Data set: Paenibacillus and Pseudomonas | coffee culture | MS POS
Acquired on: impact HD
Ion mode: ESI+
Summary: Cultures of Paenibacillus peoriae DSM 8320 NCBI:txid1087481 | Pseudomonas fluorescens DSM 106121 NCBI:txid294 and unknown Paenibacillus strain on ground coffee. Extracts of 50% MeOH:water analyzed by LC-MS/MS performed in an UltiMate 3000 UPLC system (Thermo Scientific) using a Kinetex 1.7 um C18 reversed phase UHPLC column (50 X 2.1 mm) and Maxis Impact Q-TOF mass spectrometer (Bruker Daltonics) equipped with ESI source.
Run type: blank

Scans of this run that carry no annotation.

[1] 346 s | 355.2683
m/z (Th)	relative abundance
104.947	0.11
134.965	0.04
160.983	0.04
195.059	0.11
355.268	1.00

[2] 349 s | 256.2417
m/z (Th)	relative abundance
71.033	0.02
74.008	0.01
83.036	0.01
88.028	0.09
98.929	0.01
102.046	0.15
103.047	0.01
116.067	0.02
130.083	0.03
144.103	0.01
158.119	0.01
175.000	0.02
200.171	0.02
256.242	1.00

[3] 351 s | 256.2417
m/z (Th)	relative abundance
69.018	0.02
74.008	0.02
88.028	0.11
89.031	0.02
102.047	0.09
104.950	0.03
116.065	0.05
130.084	0.03
144.102	0.03
158.119	0.03
176.981	0.02
186.151	0.02
256.241	1.00

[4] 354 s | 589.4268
m/z (Th)	relative abundance
134.965	0.01
184.861	0.01
186.967	0.01
195.059	0.02
228.959	0.01
258.971	0.02
266.877	0.01
304.245	0.09
305.247	0.11
306.247	0.01
307.244	0.01
567.384	0.01
587.551	0.02
589.427	1.00

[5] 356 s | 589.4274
m/z (Th)	relative abundance
107.922	0.01
120.945	0.02
160.982	0.03
184.855	0.02
195.058	0.04
228.956	0.03
264.934	0.01
304.243	0.64
305.248	0.60
306.248	0.08
587.542	0.03
589.428	1.00

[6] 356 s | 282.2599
m/z (Th)	relative abundance
69.017	0.49
81.020	0.42
83.036	1.00
93.023	0.56
95.039	0.43
97.019	0.64
97.055	0.80
100.030	0.55
111.037	0.45
121.060	0.38
135.078	0.81
149.097	0.39
240.245	0.46
282.261	0.51

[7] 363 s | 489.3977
m/z (Th)	relative abundance
104.947	0.07
120.946	0.14
128.913	0.07
156.949	0.05
160.983	0.07
184.859	0.29
186.969	0.12
195.059	0.49
196.061	0.05
251.106	0.05
457.375	0.11
487.358	0.07
489.397	1.00

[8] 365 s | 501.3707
m/z (Th)	relative abundance
104.947	0.13
134.961	0.04
175.002	0.08
184.856	0.20
186.965	0.05
195.058	0.16
304.249	0.10
501.371	1.00

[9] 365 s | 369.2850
m/z (Th)	relative abundance
120.947	0.22
138.030	0.06
184.857	0.05
195.058	0.10
283.243	0.15
367.157	0.05
369.285	1.00

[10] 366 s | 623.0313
m/z (Th)	relative abundance
134.964	0.07
287.930	0.08
331.939	0.11
351.946	0.10
393.961	0.15
413.964	0.14
415.960	0.13
455.984	0.17
475.987	0.15
477.983	0.36
540.004	1.00
541.005	0.15
558.016	0.22
623.032	0.95

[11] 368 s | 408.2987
m/z (Th)	relative abundance
80.968	0.16
93.980	0.35
108.000	0.13
122.017	0.11
136.036	0.15
150.053	0.10
160.984	0.17
164.072	0.25
178.089	0.37
192.106	0.11
206.124	0.34
221.149	0.10
250.156	1.00
266.152	0.26

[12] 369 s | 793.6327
m/z (Th)	relative abundance
80.967	0.07
93.979	0.09
150.051	0.07
178.090	0.11
192.108	0.07
221.148	0.37
236.139	0.44
237.140	0.10
250.156	1.00
251.159	0.23
266.152	0.52
362.291	0.12
406.284	0.13
408.301	0.12

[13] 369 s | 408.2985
m/z (Th)	relative abundance
80.970	0.16
93.979	0.29
104.949	0.18
107.998	0.12
136.034	0.20
150.051	0.22
160.984	0.38
178.089	0.41
184.860	0.27
206.123	0.19
236.139	0.13
250.157	1.00
251.157	0.26
266.152	0.25

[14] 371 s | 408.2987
m/z (Th)	relative abundance
80.968	0.18
93.979	0.24
136.035	0.12
150.053	0.15
160.984	0.15
164.072	0.20
178.089	0.27
184.860	0.24
192.105	0.23
206.124	0.29
221.149	0.11
236.137	0.10
250.155	1.00
251.158	0.14

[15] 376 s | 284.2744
m/z (Th)	relative abundance
88.027	0.11
102.045	0.09
109.057	0.03
111.075	0.03
116.061	0.03
120.945	0.07
130.083	0.08
186.157	0.04
284.276	1.00

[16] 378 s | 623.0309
m/z (Th)	relative abundance
184.858	0.11
346.774	0.10
351.943	0.09
393.959	0.27
413.968	0.18
415.964	0.25
455.981	0.20
457.982	0.09
475.984	0.15
477.978	0.44
540.000	0.92
541.006	0.10
558.011	0.32
623.030	1.00

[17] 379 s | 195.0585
m/z (Th)	relative abundance
83.011	0.05
108.996	0.03
110.028	0.23
123.002	0.13
138.028	1.00
139.032	0.05
195.058	0.28

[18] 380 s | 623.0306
m/z (Th)	relative abundance
184.857	0.10
195.059	0.06
331.938	0.10
346.779	0.09
393.957	0.11
413.968	0.10
415.965	0.12
455.976	0.20
475.987	0.17
477.985	0.30
540.003	0.77
541.006	0.08
558.015	0.27
623.030	1.00

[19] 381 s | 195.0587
m/z (Th)	relative abundance
83.011	0.06
108.996	0.04
110.028	0.21
123.002	0.15
138.028	1.00
139.031	0.05
195.059	0.28

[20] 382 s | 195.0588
m/z (Th)	relative abundance
83.011	0.06
108.996	0.03
110.028	0.23
123.002	0.12
138.028	1.00
139.031	0.06
195.059	0.31

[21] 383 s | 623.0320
m/z (Th)	relative abundance
184.860	0.18
195.057	0.07
331.934	0.06
351.947	0.08
393.960	0.13
413.970	0.15
415.962	0.12
455.984	0.10
475.989	0.17
477.982	0.35
540.002	0.87
541.004	0.10
558.014	0.22
623.032	1.00

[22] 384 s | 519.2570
m/z (Th)	relative abundance
104.946	0.03
134.963	0.05
184.859	0.11
185.858	0.03
190.999	0.03
195.059	0.06
266.868	0.02
318.871	0.03
401.216	0.02
479.264	0.12
480.260	0.02
517.374	0.02
517.401	0.03
519.256	1.00

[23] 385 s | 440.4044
m/z (Th)	relative abundance
85.018	0.06
102.045	0.09
107.923	0.06
134.967	0.08
160.985	0.08
184.857	0.45
195.059	0.16
283.247	0.41
284.252	0.09
300.271	0.10
340.306	1.00
341.313	0.23
440.399	0.29

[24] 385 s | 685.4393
m/z (Th)	relative abundance
120.945	0.05
162.963	0.04
184.861	0.13
185.859	0.04
186.965	0.08
195.064	0.04
231.036	0.03
284.798	0.04
296.881	0.04
346.784	0.03
519.257	0.15
520.267	0.06
685.440	1.00

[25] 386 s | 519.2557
m/z (Th)	relative abundance
104.949	0.09
134.965	0.02
156.958	0.03
182.862	0.03
184.860	0.17
186.965	0.04
195.059	0.07
346.775	0.02
479.265	0.05
517.373	0.03
519.256	1.00

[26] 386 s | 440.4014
m/z (Th)	relative abundance
102.047	0.15
134.965	0.06
162.873	0.05
184.859	0.49
185.862	0.06
195.059	0.10
283.245	0.79
284.247	0.13
300.271	0.19
301.276	0.05
340.305	1.00
341.309	0.38
384.331	0.05
440.402	0.68

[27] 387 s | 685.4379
m/z (Th)	relative abundance
120.946	0.04
160.980	0.05
184.860	0.15
195.059	0.11
346.773	0.14
446.703	0.04
519.263	0.11
683.447	0.04
685.438	1.00

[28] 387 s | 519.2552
m/z (Th)	relative abundance
104.950	0.03
134.964	0.04
184.859	0.12
185.861	0.04
195.057	0.09
196.060	0.02
209.915	0.02
266.873	0.02
399.051	0.02
479.272	0.03
517.341	0.03
519.257	1.00

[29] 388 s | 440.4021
m/z (Th)	relative abundance
85.017	0.04
102.046	0.17
134.966	0.07
160.992	0.04
184.859	0.20
195.058	0.06
283.243	0.60
284.247	0.11
300.273	0.15
301.277	0.06
340.307	1.00
341.309	0.30
342.315	0.07
440.403	0.36

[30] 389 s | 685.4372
m/z (Th)	relative abundance
182.859	0.03
184.860	0.08
195.060	0.04
226.844	0.03
284.797	0.07
346.772	0.03
446.700	0.03
519.257	0.09
520.270	0.06
685.439	1.00

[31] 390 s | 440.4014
m/z (Th)	relative abundance
84.034	0.05
102.046	0.16
123.073	0.04
134.965	0.03
162.874	0.06
184.858	0.26
195.061	0.06
283.244	0.53
284.247	0.14
300.272	0.16
301.275	0.04
340.306	1.00
341.313	0.22
440.401	0.40

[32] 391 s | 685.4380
m/z (Th)	relative abundance
107.923	0.02
184.857	0.09
185.858	0.02
195.058	0.03
346.781	0.03
519.257	0.08
520.266	0.02
685.440	1.00

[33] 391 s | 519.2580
m/z (Th)	relative abundance
95.998	0.02
104.947	0.02
107.922	0.02
134.965	0.02
182.865	0.02
184.858	0.13
185.856	0.04
195.059	0.05
238.965	0.02
268.980	0.02
320.238	0.02
334.861	0.02
519.257	1.00

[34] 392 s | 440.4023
m/z (Th)	relative abundance
102.046	0.13
123.079	0.04
134.965	0.05
162.874	0.06
184.857	0.29
186.965	0.04
195.060	0.06
283.244	0.60
284.248	0.08
300.272	0.29
301.275	0.04
340.307	1.00
341.310	0.18
440.403	0.40

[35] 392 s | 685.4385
m/z (Th)	relative abundance
160.987	0.02
184.859	0.07
195.060	0.03
209.053	0.02
284.792	0.02
346.777	0.03
519.255	0.07
520.254	0.02
683.452	0.02
685.438	1.00

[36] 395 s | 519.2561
m/z (Th)	relative abundance
160.984	0.02
184.857	0.12
195.059	0.06
337.091	0.03
399.048	0.02
515.188	0.02
517.338	0.02
519.259	1.00

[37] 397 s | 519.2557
m/z (Th)	relative abundance
134.964	0.04
184.857	0.14
186.964	0.04
197.048	0.02
209.044	0.02
266.870	0.02
349.150	0.02
457.350	0.02
517.367	0.03
517.439	0.02
519.257	1.00

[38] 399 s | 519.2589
m/z (Th)	relative abundance
107.924	0.02
134.966	0.03
160.983	0.02
184.860	0.14
195.058	0.07
237.010	0.03
266.877	0.02
306.116	0.03
361.178	0.12
362.185	0.03
417.246	0.04
517.355	0.05
517.415	0.05
519.258	1.00

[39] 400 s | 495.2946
m/z (Th)	relative abundance
134.964	0.03
160.983	0.02
162.875	0.02
184.860	0.16
195.061	0.05
329.226	0.02
413.255	0.05
495.295	1.00

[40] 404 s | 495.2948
m/z (Th)	relative abundance
104.946	0.03
134.964	0.03
162.868	0.02
181.051	0.02
184.859	0.11
185.860	0.02
195.059	0.07
266.874	0.03
277.126	0.02
495.294	1.00

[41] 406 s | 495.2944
m/z (Th)	relative abundance
104.947	0.04
134.965	0.06
137.057	0.05
184.859	0.45
186.857	0.08
186.966	0.04
195.059	0.09
277.157	0.04
324.887	0.04
353.146	0.04
413.258	0.07
495.295	1.00

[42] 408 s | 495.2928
m/z (Th)	relative abundance
104.947	0.03
134.963	0.04
184.858	0.23
186.856	0.03
266.875	0.03
495.294	1.00

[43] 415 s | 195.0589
m/z (Th)	relative abundance
83.011	0.06
108.996	0.04
110.028	0.23
123.002	0.15
138.028	1.00
139.030	0.06
195.059	0.29

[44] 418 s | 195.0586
m/z (Th)	relative abundance
83.011	0.09
108.996	0.04
110.028	0.26
123.002	0.12
138.028	1.00
139.031	0.04
195.058	0.29

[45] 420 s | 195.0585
m/z (Th)	relative abundance
83.010	0.07
108.996	0.04
110.028	0.22
123.002	0.12
138.028	1.00
139.031	0.05
195.059	0.26

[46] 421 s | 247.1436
m/z (Th)	relative abundance
80.899	0.07
83.012	0.05
104.948	0.06
107.017	0.08
107.925	0.07
124.046	1.00
125.050	0.05
148.050	0.19
162.966	0.06
165.079	0.17
184.859	0.17

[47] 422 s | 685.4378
m/z (Th)	relative abundance
104.945	0.01
120.946	0.01
132.949	0.01
156.953	0.01
184.859	0.04
185.859	0.01
186.965	0.01
242.822	0.01
282.862	0.01
346.775	0.02
519.256	0.06
520.268	0.01
683.433	0.01
685.438	1.00

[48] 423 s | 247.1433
m/z (Th)	relative abundance
80.900	0.05
83.010	0.05
104.946	0.08
107.018	0.09
107.920	0.07
124.046	1.00
125.050	0.12
148.051	0.19
165.076	0.05
184.858	0.33
186.855	0.05

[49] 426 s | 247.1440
m/z (Th)	relative abundance
83.010	0.07
107.925	0.05
124.046	1.00
148.050	0.35
160.986	0.07
165.082	0.12
184.858	0.19

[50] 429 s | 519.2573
m/z (Th)	relative abundance
104.946	0.05
134.963	0.03
160.986	0.04
175.005	0.03
176.030	0.03
182.861	0.02
184.859	0.25
186.967	0.04
193.064	0.03
237.083	0.03
266.871	0.03
517.348	0.03
517.421	0.03
519.257	1.00

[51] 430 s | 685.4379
m/z (Th)	relative abundance
104.949	0.01
120.948	0.01
156.953	0.01
175.001	0.01
184.858	0.02
322.900	0.01
346.771	0.01
446.711	0.01
519.259	0.03
520.256	0.01
683.354	0.01
685.438	1.00

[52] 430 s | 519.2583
m/z (Th)	relative abundance
134.965	0.04
160.985	0.04
176.981	0.02
184.857	0.14
185.860	0.03
186.965	0.04
226.855	0.02
296.887	0.03
346.780	0.02
516.445	0.03
517.330	0.03
517.376	0.03
517.454	0.02
519.257	1.00

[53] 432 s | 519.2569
m/z (Th)	relative abundance
104.948	0.04
134.965	0.04
176.980	0.02
184.856	0.20
185.858	0.04
186.964	0.03
236.977	0.02
266.871	0.04
267.871	0.02
346.775	0.02
437.187	0.02
516.339	0.03
517.424	0.03
519.257	1.00

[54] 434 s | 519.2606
m/z (Th)	relative abundance
104.949	0.05
120.945	0.03
134.963	0.04
156.953	0.04
162.875	0.02
176.981	0.02
184.858	0.17
186.968	0.05
197.051	0.02
323.143	0.02
337.087	0.03
346.773	0.02
517.370	0.03
519.258	1.00

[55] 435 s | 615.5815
m/z (Th)	relative abundance
104.950	0.08
107.922	0.03
120.947	0.05
148.983	0.03
184.858	0.18
226.853	0.04
284.804	0.04
296.887	0.04
297.883	0.03
385.758	0.03
557.474	0.03
613.338	0.04
613.562	0.10
615.579	1.00

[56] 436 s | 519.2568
m/z (Th)	relative abundance
104.948	0.02
107.922	0.03
134.965	0.02
160.986	0.04
175.000	0.02
184.859	0.20
186.965	0.04
190.998	0.02
254.961	0.03
337.092	0.02
346.786	0.02
517.347	0.02
519.259	1.00

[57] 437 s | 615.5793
m/z (Th)	relative abundance
104.949	0.05
120.951	0.05
134.965	0.07
184.859	0.20
185.861	0.03
186.966	0.08
266.869	0.05
284.795	0.06
284.982	0.03
336.921	0.03
346.775	0.06
613.368	0.04
613.564	0.13
615.581	1.00

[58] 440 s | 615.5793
m/z (Th)	relative abundance
104.946	0.03
134.962	0.05
156.956	0.04
160.986	0.02
184.859	0.11
186.964	0.05
266.874	0.03
268.978	0.03
293.117	0.02
346.781	0.03
557.497	0.03
613.513	0.04
613.560	0.12
615.582	1.00

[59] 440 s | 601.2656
m/z (Th)	relative abundance
104.948	0.03
120.947	0.06
134.964	0.08
156.951	0.04
160.988	0.06
184.860	0.12
186.968	0.03
378.892	0.04
519.256	1.00
520.261	0.44
521.265	0.08
579.925	0.05
599.312	0.04
599.507	0.10

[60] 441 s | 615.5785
m/z (Th)	relative abundance
134.964	0.06
148.983	0.03
176.981	0.03
181.053	0.03
184.858	0.17
266.869	0.04
268.976	0.05
308.862	0.03
557.497	0.06
558.493	0.03
613.337	0.03
613.511	0.03
613.555	0.10
615.578	1.00

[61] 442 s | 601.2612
m/z (Th)	relative abundance
104.947	0.06
132.946	0.05
134.960	0.04
156.952	0.04
160.982	0.04
175.002	0.06
176.986	0.04
184.858	0.20
266.873	0.06
268.979	0.05
519.256	1.00
520.259	0.41
521.267	0.04
599.500	0.08

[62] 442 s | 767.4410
m/z (Th)	relative abundance
102.084	0.06
104.948	0.06
110.016	0.11
160.983	0.10
184.857	0.09
209.917	0.06
346.778	0.05
519.257	0.17
520.259	0.06
685.436	1.00
686.440	0.54
687.442	0.14
688.450	0.07
765.426	0.07

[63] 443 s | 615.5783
m/z (Th)	relative abundance
104.948	0.06
134.963	0.03
156.951	0.03
176.034	0.04
184.857	0.15
186.965	0.05
266.868	0.03
268.972	0.03
308.864	0.03
346.773	0.03
557.499	0.04
613.511	0.06
613.562	0.05
615.577	1.00

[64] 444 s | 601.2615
m/z (Th)	relative abundance
120.945	0.06
132.946	0.04
134.963	0.09
156.953	0.07
160.986	0.04
184.858	0.17
185.856	0.04
186.961	0.05
266.871	0.04
519.256	1.00
520.257	0.43
579.917	0.04
599.494	0.05
599.548	0.03

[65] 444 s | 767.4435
m/z (Th)	relative abundance
100.066	0.05
102.084	0.04
104.948	0.05
160.982	0.05
346.774	0.06
366.794	0.04
366.842	0.04
519.260	0.12
520.266	0.08
587.553	0.04
685.434	1.00
686.441	0.51
687.438	0.10
765.418	0.04

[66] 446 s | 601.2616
m/z (Th)	relative abundance
104.948	0.05
120.945	0.05
123.003	0.04
134.965	0.05
184.858	0.29
266.874	0.05
268.974	0.04
284.795	0.05
318.872	0.04
519.256	1.00
520.263	0.29
521.266	0.09
599.335	0.04
599.504	0.07

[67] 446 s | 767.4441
m/z (Th)	relative abundance
102.082	0.04
104.948	0.06
110.017	0.10
134.965	0.04
148.984	0.05
161.988	0.04
175.002	0.04
184.861	0.07
519.259	0.10
520.268	0.05
685.437	1.00
686.439	0.40
687.441	0.12
688.441	0.04

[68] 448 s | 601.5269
m/z (Th)	relative abundance
104.947	0.07
107.923	0.06
120.946	0.08
134.964	0.09
156.954	0.04
184.859	0.15
186.962	0.05
197.050	0.04
337.087	0.04
519.256	0.96
520.262	0.37
521.272	0.04
599.490	0.08
601.525	1.00

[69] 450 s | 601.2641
m/z (Th)	relative abundance
104.948	0.15
120.947	0.10
156.951	0.05
160.989	0.06
184.859	0.23
186.967	0.04
266.871	0.04
296.882	0.04
519.258	1.00
520.260	0.20
521.260	0.09
579.930	0.05
599.465	0.04
599.512	0.07

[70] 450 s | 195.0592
m/z (Th)	relative abundance
83.011	0.08
108.997	0.07
110.028	0.19
123.002	0.14
138.029	1.00
139.032	0.06
195.059	0.27

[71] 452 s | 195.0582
m/z (Th)	relative abundance
83.012	0.07
108.996	0.05
110.028	0.23
123.001	0.10
138.028	1.00
139.033	0.05
195.059	0.22

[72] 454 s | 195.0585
m/z (Th)	relative abundance
83.011	0.06
108.996	0.04
110.028	0.19
123.001	0.12
138.028	1.00
139.030	0.05
195.058	0.30

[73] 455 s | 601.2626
m/z (Th)	relative abundance
104.949	0.04
120.945	0.04
132.948	0.05
134.967	0.08
160.982	0.03
175.002	0.04
184.858	0.08
186.966	0.04
266.869	0.04
284.800	0.04
519.258	1.00
520.261	0.40
521.262	0.08
599.535	0.08

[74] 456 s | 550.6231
m/z (Th)	relative abundance
104.947	0.07
107.924	0.04
120.946	0.10
123.002	0.03
134.963	0.10
160.988	0.03
170.970	0.04
184.856	0.11
185.857	0.03
193.049	0.03
251.102	0.04
284.970	0.04
291.139	0.03
550.626	1.00

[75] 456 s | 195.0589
m/z (Th)	relative abundance
83.011	0.05
108.995	0.04
110.028	0.20
123.003	0.16
138.029	1.00
139.032	0.06
195.060	0.32

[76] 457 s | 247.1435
m/z (Th)	relative abundance
80.896	0.07
108.020	0.05
124.047	1.00
125.051	0.19
148.050	0.17
149.046	0.05
162.962	0.08
165.082	0.12
184.858	0.08

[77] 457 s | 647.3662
m/z (Th)	relative abundance
104.948	0.02
120.947	0.04
134.963	0.03
160.984	0.03
179.035	0.02
184.859	0.04
188.986	0.02
194.066	0.02
226.997	0.02
266.876	0.03
645.347	0.02
645.393	0.03
645.566	0.02
647.365	1.00

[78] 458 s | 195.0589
m/z (Th)	relative abundance
83.011	0.05
108.996	0.02
110.028	0.23
111.013	0.03
123.002	0.17
138.029	1.00
139.033	0.04
195.059	0.24

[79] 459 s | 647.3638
m/z (Th)	relative abundance
64.924	0.02
120.945	0.02
134.965	0.03
137.019	0.02
156.951	0.02
184.859	0.06
186.970	0.02
193.052	0.02
266.871	0.03
337.090	0.04
587.553	0.02
645.340	0.02
645.538	0.03
647.366	1.00

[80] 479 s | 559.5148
m/z (Th)	relative abundance
120.946	0.03
134.965	0.05
156.954	0.03
184.857	0.03
190.999	0.02
195.069	0.02
228.955	0.03
235.107	0.02
323.146	0.02
371.194	0.02
519.255	0.03
557.441	0.05
557.493	0.05
559.517	1.00

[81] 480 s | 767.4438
m/z (Th)	relative abundance
100.065	0.03
104.949	0.03
110.016	0.05
120.944	0.03
134.965	0.03
162.966	0.03
268.977	0.03
478.298	0.03
519.258	0.06
520.261	0.03
685.439	1.00
686.444	0.54
687.450	0.12
765.413	0.05

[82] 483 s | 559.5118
m/z (Th)	relative abundance
120.946	0.05
123.002	0.02
132.946	0.02
134.963	0.07
156.952	0.04
160.983	0.03
175.001	0.04
176.035	0.02
184.858	0.03
195.070	0.02
217.014	0.02
497.272	0.02
557.492	0.03
559.513	1.00

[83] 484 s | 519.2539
m/z (Th)	relative abundance
80.896	0.02
104.947	0.04
107.922	0.03
120.943	0.03
124.981	0.02
134.963	0.04
156.951	0.02
160.983	0.05
175.001	0.03
184.860	0.02
186.959	0.02
237.084	0.03
517.364	0.02
519.255	1.00

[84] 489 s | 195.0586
m/z (Th)	relative abundance
83.010	0.05
96.993	0.03
110.028	0.19
111.012	0.03
123.003	0.11
138.029	1.00
139.031	0.06
195.059	0.35

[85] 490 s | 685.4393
m/z (Th)	relative abundance
685.439	1.00

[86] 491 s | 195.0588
m/z (Th)	relative abundance
83.009	0.03
108.995	0.03
110.028	0.23
111.030	0.03
123.002	0.20
124.073	0.02
138.028	1.00
139.034	0.02
195.059	0.36

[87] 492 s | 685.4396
m/z (Th)	relative abundance
685.440	1.00

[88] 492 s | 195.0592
m/z (Th)	relative abundance
80.995	0.02
83.011	0.03
95.002	0.02
108.997	0.02
110.028	0.23
111.034	0.04
123.002	0.10
138.029	1.00
139.034	0.10
195.059	0.26

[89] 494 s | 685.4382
m/z (Th)	relative abundance
685.438	1.00

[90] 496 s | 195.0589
m/z (Th)	relative abundance
83.011	0.06
108.997	0.05
110.029	0.27
123.002	0.11
136.012	0.03
138.029	1.00
139.029	0.04
195.059	0.42

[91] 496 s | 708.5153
m/z (Th)	relative abundance
439.193	0.09
495.261	0.68
496.265	0.20
497.267	0.04
551.326	0.98
552.326	0.42
553.328	0.08
607.391	1.00
608.395	0.54
609.402	0.09
663.456	0.87
664.460	0.43
665.463	0.11
666.474	0.02
